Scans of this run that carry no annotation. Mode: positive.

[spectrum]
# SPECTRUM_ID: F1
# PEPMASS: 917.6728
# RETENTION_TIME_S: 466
652.5956=2.5
776.5928=10.8
816.6503=12.1
817.6588=1.4
835.6703=69.6
917.6705=100.0

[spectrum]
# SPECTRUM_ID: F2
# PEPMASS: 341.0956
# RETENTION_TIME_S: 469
84.0771=0.5
88.1062=0.8
91.0505=1.6
91.0579=0.5
102.0918=5.1
103.0978=1.1
151.0557=2.1
152.0495=0.7
152.0652=2.8
167.0904=1.4
229.0293=5.9
229.0549=3.4
247.0548=9.2
265.0563=4.5
306.2490=2.9
341.0936=100.0

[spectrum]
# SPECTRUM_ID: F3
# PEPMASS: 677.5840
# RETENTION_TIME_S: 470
59.0619=10.8
369.3575=2.1
579.5372=50.7
616.1705=3.0
617.1788=100.0
618.1633=2.0
677.5886=87.3

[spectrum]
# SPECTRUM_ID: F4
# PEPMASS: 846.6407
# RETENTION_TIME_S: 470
184.0737=3.1
641.5630=0.6
641.5869=0.9
663.5761=2.7
663.6005=1.1
684.6426=0.8
684.6623=0.7
759.5810=2.1
779.5702=1.0
786.5383=2.5
787.5620=13.1
788.6193=11.3
788.6639=4.8
788.7131=0.8
838.6238=1.3
846.6392=100.0

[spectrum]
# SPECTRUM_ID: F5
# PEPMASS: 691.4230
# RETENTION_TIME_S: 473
301.1410=34.0
413.2678=100.0
691.4171=28.5

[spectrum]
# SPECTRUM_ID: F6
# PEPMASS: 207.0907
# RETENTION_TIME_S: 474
106.9618=13.4
119.0506=42.3
148.1090=15.7
150.0261=31.7
165.9625=100.0
189.0927=35.6
190.0974=89.2

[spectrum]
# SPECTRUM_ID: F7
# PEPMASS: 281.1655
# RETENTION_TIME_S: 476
121.0271=4.3
122.0315=4.7
123.0331=3.5
149.0222=58.7
150.0259=85.4
151.0276=100.0
205.0856=4.7
206.0886=7.5
207.0918=14.7
281.1653=21.8

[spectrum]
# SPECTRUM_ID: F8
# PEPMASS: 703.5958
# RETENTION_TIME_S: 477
59.0623=29.6
81.0664=6.8
147.1133=14.8
184.0731=52.0
317.2143=13.4
369.3517=100.0
429.3909=7.8

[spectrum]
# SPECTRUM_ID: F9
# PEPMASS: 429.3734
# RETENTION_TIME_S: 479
59.0632=1.4
137.0980=1.7
149.0996=1.7
163.1112=3.0
165.0888=20.3
177.0886=4.0
187.1079=1.0
189.1208=1.4
191.1037=2.5
205.1177=3.2
215.1395=1.0
219.1430=2.0
233.1475=1.7
317.2623=1.2
401.3347=1.2
401.3545=1.0
411.3820=3.5
429.3724=100.0

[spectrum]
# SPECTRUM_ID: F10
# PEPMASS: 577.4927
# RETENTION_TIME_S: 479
59.0591=6.7
149.1345=4.2
165.0925=7.8
231.9951=6.7
264.2681=10.9
280.1627=10.6
289.2870=8.7
307.2924=7.3
369.3492=33.0
413.2699=14.8
427.3696=6.1
429.3737=100.0
430.3845=60.0
445.3654=74.3
445.3970=8.8
487.4081=6.5
488.4265=38.6
559.5411=9.2

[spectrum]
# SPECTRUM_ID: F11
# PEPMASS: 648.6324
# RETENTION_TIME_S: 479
252.2540=3.8
264.2640=34.8
282.2742=2.6
588.2998=2.3
612.6113=5.8
630.5135=3.1
630.6196=100.0
648.6315=33.8

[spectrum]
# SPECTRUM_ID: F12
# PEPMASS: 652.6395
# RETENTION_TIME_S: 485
59.0608=5.8
88.1139=1.5
286.2747=1.5
301.1376=1.2
301.1448=2.8
304.3138=1.0
355.3103=3.7
379.2759=0.9
381.3084=1.4
565.5699=1.0
576.5694=1.4
616.6015=2.7
617.5096=1.5
634.6189=12.0
635.3591=1.5
635.4291=1.7
643.5502=1.9
652.6301=100.0

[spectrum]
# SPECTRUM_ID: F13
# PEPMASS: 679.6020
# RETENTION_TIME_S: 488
59.0619=15.4
581.5555=0.8
603.5965=0.6
619.1851=0.7
679.6023=100.0

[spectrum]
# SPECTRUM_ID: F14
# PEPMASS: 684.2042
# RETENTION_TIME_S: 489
207.0299=1.5
221.0833=2.6
267.0087=1.4
281.0497=2.2
295.1029=1.4
324.9838=0.6
341.0181=9.4
355.0721=8.6
400.9785=1.1
400.9945=1.0
429.0907=20.3
489.0491=0.6
616.1574=1.8
616.1784=1.0
638.1437=0.7
643.2927=1.3
667.4813=0.5
684.2043=100.0

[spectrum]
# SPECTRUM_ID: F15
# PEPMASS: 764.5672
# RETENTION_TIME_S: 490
102.1268=11.6
413.2625=3.7
465.3156=3.1
465.3400=3.2
465.3621=2.8
467.3725=21.5
491.3738=42.7
493.3788=2.2
493.4000=4.0
575.5021=28.6
579.5355=100.0
603.5303=4.8
617.1793=2.1
623.4944=2.7
663.4424=2.4
663.4628=3.2
747.6086=2.1

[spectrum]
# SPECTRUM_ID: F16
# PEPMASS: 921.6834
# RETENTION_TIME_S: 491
301.1402=6.8
642.5817=8.5
643.5280=100.0
756.5651=6.1
780.6173=2.9
820.6756=3.0
837.6722=2.5
838.6926=4.1
839.6924=17.4
859.6628=8.0

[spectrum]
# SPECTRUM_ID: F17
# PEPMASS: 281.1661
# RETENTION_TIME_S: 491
121.0264=3.3
122.0304=3.7
123.0332=3.2
149.0226=53.2
150.0267=54.0
151.0279=100.0
205.0831=3.6
206.0907=6.7
207.0934=16.9
281.1676=23.7

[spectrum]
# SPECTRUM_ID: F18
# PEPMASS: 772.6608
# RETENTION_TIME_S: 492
184.0716=10.4
631.6005=12.3
772.6567=100.0

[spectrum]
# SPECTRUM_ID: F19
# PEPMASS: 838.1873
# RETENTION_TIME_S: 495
654.6167=41.9
655.6205=45.2
778.6088=69.0
779.6146=100.0
836.0032=3.0
838.1874=24.1

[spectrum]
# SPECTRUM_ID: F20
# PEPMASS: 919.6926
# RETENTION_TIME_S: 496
654.6187=2.8
778.6111=10.1
837.6849=59.9
919.6874=100.0

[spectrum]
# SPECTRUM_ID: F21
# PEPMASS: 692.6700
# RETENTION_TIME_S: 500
59.0614=3.7
301.1399=28.9
302.1429=20.5
413.2682=64.6
414.2684=100.0
675.5806=2.3
692.6675=56.6

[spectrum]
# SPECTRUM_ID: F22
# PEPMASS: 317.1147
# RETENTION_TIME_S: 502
59.0615=1.1
88.1108=4.0
98.9729=0.9
102.0884=1.0
102.0935=4.7
128.9501=2.4
128.9604=1.6
132.0610=0.5
168.9433=1.9
194.9627=1.3
210.9816=5.2
248.9555=3.0
256.9699=19.5
257.2521=3.1
275.1727=1.6
298.8871=2.5
299.1678=0.8
317.1162=100.0

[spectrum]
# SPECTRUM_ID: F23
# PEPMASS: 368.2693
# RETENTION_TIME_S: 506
59.0584=2.4
88.1117=100.0
89.1157=46.9
90.0942=2.6
90.1180=7.2
102.0895=6.1
102.1258=2.4
164.9487=2.7
199.9613=4.3
266.9791=19.3
322.2948=4.0
323.3138=7.0
333.2769=2.6
368.2645=62.5

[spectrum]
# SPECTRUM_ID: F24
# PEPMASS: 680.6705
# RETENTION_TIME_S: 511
59.0621=14.7
264.2685=1.0
439.2045=0.9
495.2661=4.7
551.3312=6.4
604.6035=4.0
607.3903=9.1
622.6165=1.1
662.6402=1.5
663.4560=32.0
678.5056=0.9
680.6687=100.0

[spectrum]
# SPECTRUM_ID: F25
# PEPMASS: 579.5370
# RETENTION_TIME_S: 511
301.1408=100.0
579.5355=21.2

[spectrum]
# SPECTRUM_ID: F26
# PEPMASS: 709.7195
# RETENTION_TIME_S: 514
59.0628=1.5
88.1130=18.2
264.2799=1.0
413.2702=1.0
429.2427=1.0
430.3831=1.0
446.3600=1.4
594.5200=1.4
594.5389=1.2
604.5984=9.3
604.6219=5.0
622.5953=2.0
622.6219=3.4
691.6435=0.8
692.5001=1.7
692.6386=3.8
703.5649=0.9
709.7188=100.0

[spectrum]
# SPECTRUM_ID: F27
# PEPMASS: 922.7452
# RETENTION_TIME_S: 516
184.0685=1.5
301.1420=2.8
623.5022=1.8
644.2984=2.2
644.5972=53.0
835.5742=2.3
862.5988=1.3
922.7412=100.0

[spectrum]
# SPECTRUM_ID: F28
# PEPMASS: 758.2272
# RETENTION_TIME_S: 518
147.0663=1.0
184.0716=15.6
207.0298=0.7
221.0823=2.5
267.0003=0.8
281.0507=11.2
295.1021=0.9
326.9637=0.8
341.0150=5.1
355.0694=4.0
415.0400=3.9
429.0906=6.5
503.1069=10.5
758.2263=100.0

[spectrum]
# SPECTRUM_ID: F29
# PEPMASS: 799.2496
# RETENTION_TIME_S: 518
59.0632=7.0
149.0209=11.7
150.0230=2.7
167.0316=3.7
184.0724=4.3
279.1504=3.4
279.1686=2.9
280.1642=2.6
391.2838=46.2
392.2869=51.2
521.5010=6.3
687.5067=5.0
694.9440=2.8
737.4186=3.4
737.4592=8.1
739.4344=5.4
782.5726=3.0
799.2520=100.0

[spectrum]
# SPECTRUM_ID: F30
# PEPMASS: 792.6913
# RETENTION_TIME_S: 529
88.1125=13.2
198.1246=0.8
387.2881=0.5
607.5528=0.6
670.8648=0.5
705.5259=0.6
732.6171=0.5
739.7427=0.7
774.5615=0.5
775.5831=1.9
775.6775=1.1
792.6865=100.0

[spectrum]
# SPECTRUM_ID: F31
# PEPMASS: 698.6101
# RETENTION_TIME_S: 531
294.2161=2.7
295.2234=3.4
311.2253=2.1
312.2300=3.6
367.3316=2.4
369.3518=100.0
370.3559=18.3
371.3604=16.4
563.4841=2.3
634.6480=3.1
638.1658=3.3
645.5660=4.1
663.5748=9.3
663.6340=3.8
681.5777=9.6
698.6130=76.1

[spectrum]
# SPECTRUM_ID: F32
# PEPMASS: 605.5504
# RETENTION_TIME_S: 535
215.1431=0.5
223.0494=0.7
271.2065=1.3
279.1138=3.2
335.1768=2.3
493.1898=0.7
545.4444=0.6
603.6207=0.5
605.5496=100.0

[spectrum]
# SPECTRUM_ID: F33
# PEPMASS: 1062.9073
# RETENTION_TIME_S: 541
282.2776=2.3
310.3125=6.5
311.3137=3.5
413.2679=10.1
637.5533=4.2
638.5475=4.0
638.5762=4.3
666.5995=2.9
672.6294=100.0
1045.8484=34.8
1062.9034=79.6

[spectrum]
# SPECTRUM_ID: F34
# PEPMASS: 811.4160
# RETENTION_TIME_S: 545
184.0718=6.2
185.0751=0.8
709.3793=26.7
752.5289=0.6
811.4081=100.0

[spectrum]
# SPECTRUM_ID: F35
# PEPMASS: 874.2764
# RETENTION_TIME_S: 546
59.0623=3.9
184.0715=45.4
575.5065=2.6
786.6006=6.5
787.6050=22.3
871.9301=2.3
874.2703=100.0

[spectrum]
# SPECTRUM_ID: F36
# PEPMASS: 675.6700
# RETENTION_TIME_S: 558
281.2830=2.7
360.3503=30.1
638.5901=4.4
640.6281=100.0
641.6895=7.3
642.0912=10.5
642.3003=8.4
642.4764=20.1
642.6693=7.9
642.8837=4.3
658.6388=7.0
675.6652=8.0

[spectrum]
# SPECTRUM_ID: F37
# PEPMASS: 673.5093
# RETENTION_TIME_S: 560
358.3366=13.0
369.3481=5.1
370.3554=10.1
371.3575=5.4
638.6138=100.0
673.5097=3.1

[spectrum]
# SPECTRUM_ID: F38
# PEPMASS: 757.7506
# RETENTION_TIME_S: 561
100.1115=14.1
184.0736=6.6
281.0605=2.8
337.2372=24.4
338.2423=19.4
356.2565=3.7
367.2463=8.2
397.3065=3.3
416.3046=1.7
417.3218=1.7
696.5707=2.8
696.6039=3.5
697.5906=83.4
755.1622=3.4
755.2051=4.9
757.7455=100.0

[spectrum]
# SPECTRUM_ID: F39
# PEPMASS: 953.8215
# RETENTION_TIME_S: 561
149.0228=3.8
205.0836=7.0
279.1579=32.4
360.3496=4.3
640.6307=100.0
658.6213=2.7
658.6560=2.1
675.6661=30.7
846.5592=2.3

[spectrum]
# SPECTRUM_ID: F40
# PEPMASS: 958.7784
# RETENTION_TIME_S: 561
301.1407=25.7
680.6219=100.0
958.7794=50.2

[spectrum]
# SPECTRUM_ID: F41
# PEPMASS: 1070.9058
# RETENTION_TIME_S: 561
413.2653=62.2
663.4512=2.1
680.6219=72.6
1070.8973=100.0

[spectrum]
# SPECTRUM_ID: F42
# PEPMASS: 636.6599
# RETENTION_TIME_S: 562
268.3000=14.1
286.3115=2.6
296.3293=0.8
339.2892=0.5
368.3887=5.1
562.6077=0.6
618.6575=21.5
619.6392=1.9
636.6682=100.0

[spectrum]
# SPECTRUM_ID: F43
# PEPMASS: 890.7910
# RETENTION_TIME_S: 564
261.2188=5.0
571.4709=3.1
573.4886=15.2
575.5106=4.2
577.5231=23.7
591.4998=5.0
599.5049=18.6
601.5258=3.2
603.5397=3.5
617.5164=7.4
649.5224=3.2
789.6294=2.6
808.5775=2.4
832.5854=3.3
837.7295=4.4
855.7493=100.0
872.7583=2.8
873.7437=12.8

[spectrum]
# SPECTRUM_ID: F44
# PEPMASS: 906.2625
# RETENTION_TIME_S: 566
221.0833=2.3
267.0028=0.6
281.0510=2.2
295.1041=0.6
341.0219=2.3
355.0699=7.4
369.1267=0.6
415.0396=0.5
429.0892=13.0
503.1089=1.7
577.5167=0.5
578.5210=0.6
906.2608=100.0

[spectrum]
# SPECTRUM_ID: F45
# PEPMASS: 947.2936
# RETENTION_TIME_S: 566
59.0624=3.1
501.3568=0.7
503.3744=1.6
780.5511=0.8
783.5933=0.7
865.5588=0.9
885.5181=1.4
887.2098=1.4
887.4448=1.0
887.4866=1.0
887.5234=1.2
887.5698=1.6
887.6099=3.9
912.5649=1.2
947.2908=100.0

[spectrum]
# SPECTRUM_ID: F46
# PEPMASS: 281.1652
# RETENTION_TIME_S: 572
121.0271=4.5
122.0315=3.7
123.0325=2.9
149.0222=63.9
150.0261=85.7
151.0276=100.0
205.0863=4.1
206.0867=9.2
207.0907=19.8
281.1655=24.0

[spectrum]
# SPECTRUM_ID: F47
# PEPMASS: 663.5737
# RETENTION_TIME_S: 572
135.1139=4.0
147.1196=3.5
161.1338=3.5
243.2050=4.5
247.2367=2.5
259.2407=2.7
277.2160=17.2
287.2727=3.2
295.2284=33.9
301.1503=3.1
302.1493=3.1
369.3527=100.0
439.2063=5.8
495.2722=28.8
551.3283=32.4
607.3795=7.0
607.4073=21.9
663.5748=69.0

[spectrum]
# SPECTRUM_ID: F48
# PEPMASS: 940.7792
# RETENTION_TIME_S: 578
201.1626=4.3
267.2091=4.6
285.2208=4.4
311.2533=12.1
337.2738=8.2
595.4746=68.5
619.4738=15.8
621.4898=100.0
623.5076=4.7
643.4772=9.7
645.4890=7.5
647.5062=9.4
669.4941=9.8
905.7436=5.6
923.7206=33.8
937.7416=5.4

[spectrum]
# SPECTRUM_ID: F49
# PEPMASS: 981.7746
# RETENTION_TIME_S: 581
59.0617=2.4
221.0829=1.0
281.0516=1.9
282.0525=1.2
355.0681=1.9
428.3602=0.8
429.0844=2.1
429.3769=3.5
430.0937=1.8
431.0901=1.4
503.1070=1.1
504.1089=1.4
505.1070=1.3
896.6753=1.6
921.6793=2.6
921.7178=1.8
923.7134=1.9
981.7753=100.0

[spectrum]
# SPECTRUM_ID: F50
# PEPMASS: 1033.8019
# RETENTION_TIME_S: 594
59.0626=7.2
184.0737=8.3
899.7322=5.6
923.7357=5.4
938.5630=11.0
948.7151=20.0
951.7297=11.6
951.7636=7.1
973.7291=100.0
975.7352=81.7
984.7493=5.3
984.7916=5.3
989.6671=3.9
989.7270=4.7
1000.8141=14.2
1000.8450=4.0
1016.8317=4.9
1016.8990=4.0

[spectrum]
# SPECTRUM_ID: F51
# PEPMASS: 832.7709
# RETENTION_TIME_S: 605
221.1890=4.6
313.2713=5.6
339.2898=6.3
533.4550=33.2
535.4732=67.8
547.4709=31.7
549.4865=7.4
559.4735=34.1
561.4881=100.0
563.5037=4.2
573.4883=63.9
575.5031=22.4
577.5204=72.4
587.5021=14.5
589.5195=3.4
601.5186=6.0
797.6974=3.2
815.7101=18.2

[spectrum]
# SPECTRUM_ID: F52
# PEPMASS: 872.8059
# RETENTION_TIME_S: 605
261.2216=6.6
571.4730=6.3
572.4773=20.2
573.4850=40.1
574.4924=60.4
575.4981=85.0
576.5080=69.9
577.5111=75.8
597.4869=13.8
598.4935=46.2
599.4982=63.8
600.5084=36.0
601.5121=45.6
602.5206=6.1
603.5277=7.2
837.7263=16.8
855.7386=100.0
869.9753=7.9

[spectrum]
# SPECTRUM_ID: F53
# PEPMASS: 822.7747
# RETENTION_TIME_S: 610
521.4564=7.9
522.4620=21.1
523.4678=26.9
524.4791=17.5
525.4793=18.5
547.4745=20.8
548.4784=69.4
549.4831=96.9
550.4938=89.5
551.4962=100.0
575.5027=9.3
576.5093=33.0
577.5133=44.4
578.5262=8.4
579.5278=10.5
605.5419=2.3
805.7206=9.9
820.1210=2.6

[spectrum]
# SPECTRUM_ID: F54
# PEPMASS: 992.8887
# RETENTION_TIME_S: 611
88.1127=100.0
601.4991=6.0
603.5326=15.7
603.5624=5.7
852.7180=5.6
975.7699=6.8

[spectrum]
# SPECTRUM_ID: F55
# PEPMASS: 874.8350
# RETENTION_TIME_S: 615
263.2370=6.9
264.2403=5.5
573.4902=21.2
574.4937=58.4
575.5003=80.9
576.5078=94.8
577.5115=98.0
578.5246=20.2
579.5277=20.8
599.5060=28.4
600.5093=74.8
601.5131=86.8
602.5251=52.9
603.5278=60.9
839.7430=15.1
856.7502=3.9
857.7549=100.0
871.9860=7.9

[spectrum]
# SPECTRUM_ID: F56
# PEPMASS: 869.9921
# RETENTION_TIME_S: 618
184.0691=14.7
264.2737=14.7
551.5005=50.9
573.4935=44.8
575.4873=13.0
575.5106=45.5
575.5352=19.5
577.5363=56.4
596.4860=13.2
597.4915=85.2
599.5049=37.6
601.5103=8.9
603.5457=13.3
782.5619=100.0
782.5959=76.9
852.7222=36.9
853.7355=10.6
853.7600=44.9

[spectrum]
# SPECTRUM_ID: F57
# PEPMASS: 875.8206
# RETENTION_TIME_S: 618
262.2249=5.3
573.4916=5.5
574.4934=26.6
575.4978=61.6
576.5055=91.8
577.5120=99.2
578.5181=100.0
579.5263=53.0
580.5300=41.3
599.5009=7.6
600.5089=43.0
601.5124=88.9
602.5172=89.9
603.5272=23.6
604.5314=21.7
840.7491=13.5
858.7593=96.9
872.9892=7.2

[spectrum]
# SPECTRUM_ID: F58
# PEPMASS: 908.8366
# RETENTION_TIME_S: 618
264.2695=19.5
429.3813=2.2
563.5092=14.5
579.5440=2.0
580.5290=2.2
586.5950=16.8
604.6007=86.3
621.4945=2.9
626.5231=2.1
635.4968=5.4
873.8464=2.6
890.7394=16.9
890.8330=100.0
891.7648=3.5
903.7488=13.5

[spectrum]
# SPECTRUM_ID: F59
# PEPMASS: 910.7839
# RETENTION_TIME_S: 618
287.2368=1.7
339.2902=1.6
563.5054=2.5
575.5039=1.6
577.5233=2.8
587.5066=2.3
589.5214=23.0
601.5225=6.3
606.6196=1.8
611.5040=8.6
613.5219=3.5
623.5073=1.6
625.5220=6.9
637.5186=3.7
875.7552=1.2
892.8508=7.2
893.7657=12.8
910.7909=100.0

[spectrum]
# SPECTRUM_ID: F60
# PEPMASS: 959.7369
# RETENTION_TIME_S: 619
631.6291=2.1
877.7310=100.0
901.7330=7.6
959.7389=66.7

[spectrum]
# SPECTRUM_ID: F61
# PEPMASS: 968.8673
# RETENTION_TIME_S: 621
88.1126=19.7
373.2122=0.8
577.5184=0.6
968.8649=100.0

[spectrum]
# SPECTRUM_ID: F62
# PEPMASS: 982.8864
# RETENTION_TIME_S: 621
102.1276=16.8
982.8794=100.0

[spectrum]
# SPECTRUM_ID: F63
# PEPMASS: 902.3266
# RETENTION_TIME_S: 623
577.5131=4.9
578.5232=14.8
579.5251=24.6
580.5270=19.3
581.5251=4.0
596.8657=3.6
597.8652=49.7
600.5063=2.9
601.5140=5.4
602.5141=6.4
603.5301=4.1
604.5314=2.9
613.8907=26.2
627.5240=6.7
628.5372=6.3
884.7688=6.8
885.7785=7.0
902.3287=100.0

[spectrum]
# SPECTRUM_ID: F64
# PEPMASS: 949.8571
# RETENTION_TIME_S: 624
311.2372=6.6
339.2891=8.3
340.2933=5.0
601.5181=5.3
602.5256=7.6
603.5369=65.2
604.5397=100.0
625.5182=8.6
626.5225=15.2
627.5349=8.8
628.5392=18.5
648.5069=7.4
649.5217=21.8
650.5244=48.4
652.5393=6.6
914.7798=3.9
932.7846=40.1
946.7743=6.2

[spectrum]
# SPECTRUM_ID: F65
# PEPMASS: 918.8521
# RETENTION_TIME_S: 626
88.1124=16.8
612.8890=8.9
613.8931=100.0
614.8974=72.8
615.9000=5.1
918.8497=47.5

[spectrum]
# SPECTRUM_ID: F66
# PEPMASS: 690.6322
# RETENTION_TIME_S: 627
147.1159=2.1
161.1318=2.2
368.3396=2.1
369.3516=44.5
370.3560=100.0
371.3586=71.0
673.5778=2.2

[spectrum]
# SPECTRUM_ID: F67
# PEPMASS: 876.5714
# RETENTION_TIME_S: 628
263.2363=5.2
264.2395=4.5
265.2510=4.2
314.2761=2.8
575.5035=46.3
576.5069=94.7
577.5107=100.0
578.5217=81.5
579.5253=74.9
601.5201=38.5
602.5231=93.6
603.5261=93.5
604.5394=22.4
605.5419=25.3
841.7570=7.1
858.7650=2.7
859.7695=41.1
873.9955=6.2

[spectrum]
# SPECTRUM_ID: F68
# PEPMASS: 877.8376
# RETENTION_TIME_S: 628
263.2368=2.7
264.2396=2.9
265.2456=2.7
575.5046=13.9
576.5070=58.6
577.5112=96.1
578.5164=100.0
579.5258=72.3
580.5291=58.6
601.5177=10.3
602.5244=48.2
603.5269=89.1
604.5304=83.4
605.5421=15.3
606.5447=13.5
842.7595=5.3
860.7721=30.7
874.9915=5.1

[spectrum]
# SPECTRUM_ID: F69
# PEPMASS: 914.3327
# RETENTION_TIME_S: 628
608.8632=6.9
609.8682=54.3
610.8751=59.1
611.8803=48.9
612.8878=32.0
613.8937=14.6
614.8915=2.3
911.4175=1.8
914.3300=100.0

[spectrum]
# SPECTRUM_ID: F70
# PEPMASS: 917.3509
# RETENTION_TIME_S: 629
610.8768=2.3
610.9326=2.1
611.8823=28.2
612.8868=93.7
613.8930=74.7
614.8988=20.5
914.4238=4.4
917.3500=100.0

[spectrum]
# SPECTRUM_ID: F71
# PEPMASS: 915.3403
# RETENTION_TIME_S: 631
609.8682=5.9
610.8741=44.6
611.8810=47.0
612.8870=31.7
613.8934=12.7
614.8976=1.9
915.3362=100.0

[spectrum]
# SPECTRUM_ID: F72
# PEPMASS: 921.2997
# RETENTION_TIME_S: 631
613.8912=1.8
614.8951=6.8
615.8965=11.0
616.8998=10.0
921.3059=100.0

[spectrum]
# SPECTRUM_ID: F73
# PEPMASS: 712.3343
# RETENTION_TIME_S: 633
367.3402=25.8
369.3518=93.7
439.3676=18.8
467.4050=32.4
495.4410=100.0
523.4882=27.4
652.1406=61.2

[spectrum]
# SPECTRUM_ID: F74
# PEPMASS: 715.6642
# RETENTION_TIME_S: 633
135.1164=3.0
147.1163=3.9
161.1319=4.7
175.1477=2.7
189.1636=2.0
203.1794=2.0
233.2262=2.6
243.2108=3.8
244.2140=2.2
257.2268=2.2
259.2426=2.3
287.2737=2.4
369.3521=95.5
370.3558=100.0
698.5986=7.1

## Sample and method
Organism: Mus musculus
Sample: time: 16 weeks of age; material: plasma; strain: C57BL/6; treatment: control diet
Data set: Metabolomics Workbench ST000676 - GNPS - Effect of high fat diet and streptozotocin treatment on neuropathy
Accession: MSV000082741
